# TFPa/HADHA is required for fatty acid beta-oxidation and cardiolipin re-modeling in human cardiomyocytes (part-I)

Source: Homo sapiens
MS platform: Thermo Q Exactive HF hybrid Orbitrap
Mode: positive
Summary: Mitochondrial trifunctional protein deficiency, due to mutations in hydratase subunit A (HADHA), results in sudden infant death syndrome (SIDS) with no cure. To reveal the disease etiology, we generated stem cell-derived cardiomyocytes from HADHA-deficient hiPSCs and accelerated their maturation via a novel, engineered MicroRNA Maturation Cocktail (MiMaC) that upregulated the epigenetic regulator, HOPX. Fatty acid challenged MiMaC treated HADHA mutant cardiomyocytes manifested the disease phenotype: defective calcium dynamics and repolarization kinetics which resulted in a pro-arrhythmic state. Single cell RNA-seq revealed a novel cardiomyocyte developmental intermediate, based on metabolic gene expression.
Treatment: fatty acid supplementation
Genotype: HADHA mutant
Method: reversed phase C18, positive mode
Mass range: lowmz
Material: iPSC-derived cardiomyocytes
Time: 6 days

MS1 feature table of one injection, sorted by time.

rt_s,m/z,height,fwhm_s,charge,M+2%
30,376.175,1.9e6,2,1,-
30,404.207,1.8e6,2,1,-
30,359.149,5.4e5,2,-,-
30,307.238,3.9e5,2,-,-
30,381.131,3.3e5,2,-,-
31,247.154,3.2e5,2,-,-
31,146.980,2.9e5,11,-,-
31,321.253,2.8e5,5,-,-
31,460.269,1.8e5,7,1,-
31,264.181,1.6e5,2,-,-
31,292.212,1.5e5,2,-,-
31,323.269,4.1e5,2,-,-
31,341.157,3.0e5,1,-,-
31,125.986,2.5e5,11,-,-
32,124.087,3.4e5,16,-,-
32,167.013,2.1e5,11,-,-
32,316.248,5.4e5,2,-,-
32,196.161,1.5e5,6,-,-
33,228.196,1.9e6,3,1,-
33,250.178,8.6e5,3,1,-
33,273.254,5.7e5,3,1,-
33,360.274,5.0e5,2,-,-
33,288.922,3.1e5,9,-,-
33,435.167,3.1e5,2,-,-
33,290.074,6.2e5,2,-,-
33,190.126,5.6e5,2,-,-
33,261.110,4.1e5,2,-,-
33,163.075,3.5e5,2,-,-
33,283.180,2.9e5,2,-,-
33,292.073,2.7e5,2,-,-
33,284.185,2.5e5,2,-,-
33,439.352,1.8e5,1,-,-
34,340.248,3.1e5,3,1,-
34,296.258,2.4e5,6,-,-
35,268.194,1.3e6,27,-,-
35,345.203,5.2e5,3,1,-
35,272.222,4.9e5,2,-,-
35,334.235,4.6e5,4,-,-
35,254.211,3.3e5,2,-,-
35,368.279,3.2e5,3,1,-
35,432.238,2.9e5,2,1,-
35,366.264,2.7e5,11,-,-
35,305.211,2.0e5,3,-,-
35,214.074,2.7e5,5,-,-
35,198.177,2.1e5,4,-,-
35,312.253,2.1e5,4,-,-
36,259.147,3.3e5,12,-,-
36,342.264,1.6e5,2,-,-
36,294.242,4.9e5,3,-,-
36,336.250,4.8e5,4,1,-
36,357.311,3.5e5,4,-,-
36,314.269,2.5e5,2,-,-
36,359.327,1.7e5,5,-,-
37,386.290,3.9e5,2,-,-
37,152.947,1.5e5,8,-,-
37,220.934,3.9e5,9,-,-
37,444.296,6.5e5,2,-,-
37,391.145,6.0e5,2,-,-
37,505.410,5.6e5,2,-,-
38,420.296,1.3e6,2,-,-
38,395.444,9.7e5,3,-,-
38,435.332,9.4e5,2,-,-
38,375.251,5.3e5,3,-,-
38,125.071,4.0e5,2,-,-
38,310.237,3.2e5,5,-,-
38,225.196,9.8e5,2,-,-
39,368.279,9.1e5,2,-,-
40,318.191,1.3e6,2,-,-
40,139.123,2.8e5,4,-,-
40,301.164,2.2e5,2,-,-
40,334.235,2.1e5,3,-,-
40,239.106,1.7e5,1,-,-
40,437.193,7.5e5,2,-,-
40,459.248,3.2e5,2,-,-
41,146.980,2.9e5,63,-,-
41,349.285,1.9e5,2,-,-
41,407.301,1.8e6,2,1,-
41,390.275,4.0e5,2,-,-
41,257.222,2.0e5,2,-,-
42,388.305,1.3e6,2,1,-
42,230.140,4.3e5,108,-,-
42,124.087,4.0e5,12,-,-
42,152.047,3.7e5,107,-,-
42,363.262,9.1e5,2,-,-
42,442.400,7.0e5,2,-,-
42,385.317,3.7e5,1,-,-
42,216.195,3.1e5,2,-,-
43,339.228,3.3e5,3,-,-
43,125.986,3.1e5,7,-,-
43,361.210,2.9e5,3,-,-
43,384.285,2.2e5,3,-,-
43,196.180,1.9e5,18,-,-
43,316.285,1.3e6,2,1,-
43,338.266,1.2e6,2,1,-
43,361.342,7.8e5,2,1,-
43,298.274,5.1e5,2,1,-
43,129.102,4.2e5,12,-,-
44,241.173,1.4e6,2,-,-
44,427.247,2.5e5,1,-,-
44,336.251,1.8e5,5,-,-
44,214.252,7.1e5,2,-,-
44,288.290,6.7e5,2,-,-
44,227.200,3.4e5,2,-,-
44,363.300,1.8e5,1,-,-
44,270.243,1.8e5,2,-,-
45,414.321,7.0e5,2,-,-
45,230.248,4.0e5,1,1,-
45,340.295,3.3e5,3,-,-
45,261.221,3.3e5,2,-,-
45,313.321,3.2e5,2,-,-
45,334.214,2.7e5,2,-,-
45,383.363,2.2e5,3,-,-
45,355.307,1.9e5,3,-,-
45,360.311,1.6e5,2,-,-
45,479.359,1.0e6,5,1,4
45,493.374,5.5e5,5,1,-
45,437.312,5.2e5,5,1,-
45,332.279,2.4e5,2,-,-
46,409.281,1.3e6,5,1,2
46,317.115,1.8e5,12,-,-
47,220.934,3.8e5,107,-,-
47,172.115,2.4e5,3,-,-
47,214.070,2.0e5,8,-,-
48,299.141,1.6e5,3,-,-
48,414.321,4.2e5,3,1,-
48,339.300,1.9e5,3,-,-
48,313.321,1.8e5,3,-,-
49,294.243,6.3e5,4,1,-
49,316.225,2.6e5,3,1,-
50,331.217,9.5e5,3,1,-
50,274.035,1.9e5,2,-,-
51,233.111,3.4e5,3,-,-
51,315.232,2.1e5,2,-,-
52,396.311,5.9e5,3,1,-
53,440.337,5.2e5,3,1,-
55,339.300,2.5e5,4,1,-
55,334.295,2.1e5,2,-,-
56,125.986,2.5e5,57,-,-
56,346.238,2.2e5,3,-,-
56,258.097,1.9e5,73,-,-
56,374.269,1.9e5,3,-,-
57,533.206,1.6e6,2,1,5
57,556.282,1.6e6,2,1,7
57,511.224,1.4e6,2,1,-
57,156.113,6.5e5,33,-,-
57,549.180,5.1e5,2,1,-
57,528.250,2.5e5,2,-,-
57,555.262,1.7e5,2,-,-
57,316.227,7.4e5,3,1,-
57,344.258,5.6e5,2,1,-
57,220.131,1.8e5,2,-,-
58,144.982,5.5e5,51,-,-
58,200.201,4.5e5,2,-,-
58,396.311,4.0e5,4,1,-
58,294.206,3.4e5,2,-,-
58,322.237,1.5e5,2,-,-
58,129.102,4.3e5,12,-,-
58,446.326,4.1e5,2,1,-
58,263.237,3.0e5,3,-,-
58,336.230,2.6e5,3,-,-
58,342.310,2.5e5,3,-,-
58,385.379,2.3e5,3,-,-
58,357.322,1.8e5,2,-,-
59,422.326,9.6e5,5,1,-
59,359.327,2.9e5,6,1,-
59,198.177,2.6e5,29,-,-
60,636.248,3.2e5,3,1,-
60,664.280,3.1e5,2,1,-
60,619.222,1.8e5,3,1,-
61,422.374,1.2e6,3,1,-
61,544.339,4.1e5,2,1,-
61,267.172,1.7e5,2,-,-
62,520.339,3.6e5,3,1,-
62,466.353,1.7e5,3,-,-
63,318.240,1.6e6,4,1,-
63,341.316,1.5e6,4,1,-
63,502.293,3.4e5,2,1,-
63,214.109,1.9e5,26,-,-
63,412.321,1.8e5,2,1,-
63,340.295,1.7e5,4,-,-
63,383.363,3.1e5,4,1,-
64,450.290,2.1e5,2,-,-
65,358.201,5.2e5,2,-,-
65,313.143,5.0e5,2,1,-
65,335.125,2.9e5,2,-,-
67,374.326,2.2e5,2,-,-
67,318.240,8.8e5,3,1,-
67,341.316,8.4e5,3,1,-
67,214.102,7.2e5,28,-,-
67,307.217,3.8e5,2,1,-
67,318.300,2.4e5,2,-,-
67,188.055,1.9e5,74,-,-
67,383.363,1.6e5,3,-,-
68,268.194,1.3e6,4,-,-
68,184.100,3.0e5,2,-,-
68,196.180,1.7e5,14,-,-
68,466.293,1.0e6,3,1,-
68,371.249,3.9e5,2,-,-
68,488.275,2.2e5,3,1,-
70,572.335,6.7e5,2,1,-
